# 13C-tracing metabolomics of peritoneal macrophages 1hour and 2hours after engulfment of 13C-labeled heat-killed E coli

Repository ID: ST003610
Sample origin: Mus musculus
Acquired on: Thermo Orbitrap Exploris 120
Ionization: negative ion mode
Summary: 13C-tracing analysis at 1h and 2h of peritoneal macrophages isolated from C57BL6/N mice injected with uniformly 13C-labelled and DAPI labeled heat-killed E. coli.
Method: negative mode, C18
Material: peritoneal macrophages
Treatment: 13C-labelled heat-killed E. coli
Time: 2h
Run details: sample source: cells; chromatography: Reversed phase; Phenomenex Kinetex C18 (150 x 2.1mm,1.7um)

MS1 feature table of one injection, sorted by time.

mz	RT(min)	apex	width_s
499.250	2.59	2.0e5	10
724.501	2.59	1.5e5	2
712.989	2.59	1.4e5	2
402.141	2.59	1.2e5	4
278.188	2.59	7.8e4	2
393.312	2.59	6.8e4	2
389.326	2.60	4.2e5	2
943.508	2.60	1.9e5	2
719.487	2.60	1.9e5	2
221.390	2.60	1.9e5	2
603.352	2.60	1.9e5	5
839.958	2.60	1.8e5	5
91.816	2.60	1.3e5	16
241.217	2.60	2.8e5	2
160.937	2.60	2.3e5	2
389.283	2.60	1.4e5	3
217.854	2.60	8.3e4	1
348.266	2.60	7.3e4	2
564.344	2.60	5.0e5	4
818.488	2.60	3.3e5	5
809.519	2.60	2.9e5	2
72.993	2.60	2.6e5	3
65.015	2.60	1.8e5	13
681.552	2.60	1.5e5	2
127.341	2.60	1.4e5	4
685.463	2.61	1.6e5	3
132.954	2.61	1.5e5	4
110.976	2.61	2.8e5	2
448.239	2.61	1.0e5	2
343.267	2.61	1.0e5	2
822.650	2.61	1.0e5	4
133.992	2.61	8.9e4	3
565.348	2.62	1.8e5	4
959.524	2.62	1.6e5	7
240.077	2.62	1.0e5	2
377.273	2.62	9.6e4	1
279.164	2.62	8.3e4	2
675.497	2.62	1.7e5	19
523.341	2.62	1.2e5	5
248.973	2.62	1.1e5	1
92.838	2.62	7.5e4	1
154.869	2.63	1.7e5	6
818.953	2.63	1.4e5	2
299.259	2.63	1.6e5	4
331.284	2.63	1.3e5	2
492.193	2.63	1.3e5	6
284.268	2.63	8.5e4	2
593.259	2.63	8.3e4	3
83.025	2.64	4.2e5	2
518.281	2.64	1.4e5	15
513.302	2.64	1.2e5	3
112.999	2.64	1.2e5	2
598.371	2.64	1.1e5	5
791.554	2.64	1.1e5	2
509.261	2.64	1.0e5	4
367.246	2.64	4.4e5	12
537.383	2.64	4.0e5	8
389.296	2.64	3.5e5	2
160.937	2.64	2.0e5	2
519.258	2.64	2.0e5	4
471.274	2.64	1.9e5	5
750.545	2.64	1.7e5	8
864.560	2.64	1.7e5	5
830.591	2.64	1.7e5	8
774.567	2.64	1.6e5	1
443.222	2.64	1.4e5	3
127.341	2.64	1.4e5	3
405.286	2.64	1.2e5	2
587.324	2.64	1.1e5	16
161.914	2.64	9.9e4	2
200.986	2.64	9.0e4	3
95.728	2.64	8.6e4	1
90.059	2.64	8.0e4	1
369.268	2.64	4.8e5	4
389.293	2.64	4.2e5	5
216.854	2.64	4.0e5	9
509.342	2.64	3.1e5	16
91.317	2.64	3.0e5	4
323.190	2.64	2.3e5	2
375.281	2.64	1.8e5	9
97.328	2.64	1.8e5	1
648.469	2.64	1.6e5	11
87.393	2.64	1.3e5	19
91.567	2.64	9.1e4	3
327.180	2.64	8.5e4	4
746.561	2.65	1.9e5	2
381.241	2.65	1.3e5	6
819.452	2.65	1.2e5	2
207.106	2.65	1.1e5	4
418.345	2.65	9.6e4	2
339.209	2.65	4.0e5	1
686.471	2.65	2.8e5	2
389.331	2.65	1.6e5	2
80.002	2.65	1.5e5	8
712.988	2.65	1.4e5	4
839.957	2.65	1.3e5	8
160.911	2.65	1.2e5	4
396.296	2.65	9.4e4	2
368.249	2.65	8.8e4	3
633.529	2.66	4.3e5	2
341.207	2.66	1.8e5	1
661.376	2.66	1.5e5	2
711.478	2.66	1.5e5	8
758.497	2.66	1.1e5	4
443.268	2.66	1.0e5	15
378.301	2.66	8.6e4	3
871.570	2.66	4.3e5	3
93.021	2.66	2.3e5	3
843.483	2.66	1.9e5	8
389.273	2.66	1.3e5	2
784.513	2.66	1.3e5	2
125.900	2.66	1.0e5	2
201.957	2.67	3.6e5	44
673.482	2.67	3.1e5	9
623.215	2.67	1.3e5	7
539.326	2.67	1.3e5	5
382.263	2.67	1.3e5	4
93.824	2.67	1.1e5	11
674.467	2.67	1.1e5	2
836.475	2.67	1.0e5	4
666.319	2.67	7.9e4	3
897.587	2.67	3.5e5	3
178.067	2.67	1.8e5	21
724.501	2.67	1.4e5	2
353.200	2.67	1.0e5	7
159.942	2.68	1.3e5	5
331.284	2.68	1.3e5	2
369.241	2.68	1.2e5	10
582.378	2.68	9.7e4	2
595.388	2.68	3.8e5	3
389.325	2.68	3.3e5	1
95.728	2.68	2.0e5	2
66.010	2.68	1.9e5	9
465.085	2.68	1.0e5	1
403.289	2.68	8.5e4	3
583.513	2.69	4.7e5	4
340.203	2.69	2.5e5	2
447.244	2.69	1.7e5	4
365.226	2.69	1.6e5	2
160.937	2.69	1.4e5	3
147.959	2.69	1.3e5	4
423.252	2.69	9.9e4	3
329.249	2.69	3.6e5	2
91.317	2.69	3.0e5	3
408.269	2.69	1.5e5	12
429.245	2.69	1.5e5	17
330.292	2.69	1.4e5	6
629.368	2.69	1.1e5	9
888.469	2.69	1.1e5	2
832.607	2.69	1.0e5	3
117.930	2.69	1.0e5	6
93.001	2.69	9.1e4	3
612.387	2.69	8.5e4	3
116.926	2.69	3.1e5	8
97.328	2.69	2.0e5	5
523.341	2.69	1.9e5	4
101.024	2.69	1.7e5	5
129.056	2.69	1.1e5	4
443.223	2.69	9.6e4	2
667.315	2.69	9.4e4	4
525.374	2.69	7.9e4	4
275.049	2.69	7.4e4	3
439.284	2.69	7.0e4	2
844.607	2.70	2.3e5	8
299.259	2.70	2.3e5	3
687.477	2.70	1.5e5	4
819.595	2.70	1.5e5	22
313.165	2.70	1.3e5	4
91.816	2.70	1.2e5	9
844.482	2.70	1.1e5	3
127.001	2.70	8.6e4	2
307.195	2.70	8.0e4	4
483.328	2.70	2.5e5	9
912.570	2.70	1.4e5	2
126.905	2.70	1.1e5	7
389.325	2.71	3.8e5	4
584.516	2.71	1.8e5	3
353.032	2.71	1.5e5	6
681.553	2.71	1.3e5	3
685.463	2.71	1.2e5	2
125.900	2.71	1.0e5	5
275.059	2.71	9.8e4	1
845.634	2.71	9.5e4	6
84.009	2.71	5.2e5	21
83.025	2.71	4.8e5	3
799.549	2.71	3.3e5	2
248.582	2.71	2.6e5	4
89.024	2.71	2.3e5	12
603.352	2.71	1.7e5	12
575.248	2.71	1.2e5	3
698.973	2.71	1.2e5	2
240.081	2.71	1.0e5	5
160.937	2.72	1.5e5	3
148.994	2.72	1.4e5	4
147.019	2.72	1.3e5	1
455.268	2.72	1.3e5	3
202.970	2.72	1.2e5	5
832.963	2.72	1.1e5	6
146.997	2.72	2.9e5	2
127.341	2.72	1.3e5	2
